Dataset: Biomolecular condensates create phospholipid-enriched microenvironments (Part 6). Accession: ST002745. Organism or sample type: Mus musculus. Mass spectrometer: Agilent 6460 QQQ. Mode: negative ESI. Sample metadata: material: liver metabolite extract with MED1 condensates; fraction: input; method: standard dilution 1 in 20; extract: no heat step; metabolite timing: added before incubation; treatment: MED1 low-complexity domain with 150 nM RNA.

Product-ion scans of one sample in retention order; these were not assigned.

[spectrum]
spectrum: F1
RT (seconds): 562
> 255.2000 100%

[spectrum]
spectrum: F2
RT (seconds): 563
> 255.2000 100%

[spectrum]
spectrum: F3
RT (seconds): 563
> 255.2000 100%

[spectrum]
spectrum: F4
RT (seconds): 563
> 288.2900 100%

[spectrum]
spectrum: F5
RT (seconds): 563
> 241.2000 100%

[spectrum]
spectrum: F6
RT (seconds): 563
> 241.0000 100%

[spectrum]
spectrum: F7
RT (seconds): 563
> 255.2000 100%

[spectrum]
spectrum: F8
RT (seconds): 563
> 255.2000 100%

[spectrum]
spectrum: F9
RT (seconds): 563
> 255.2000 100%

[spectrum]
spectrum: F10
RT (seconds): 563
> 255.2000 100%

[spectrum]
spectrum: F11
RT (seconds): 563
> 288.2900 100%

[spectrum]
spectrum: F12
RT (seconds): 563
> 241.2000 100%
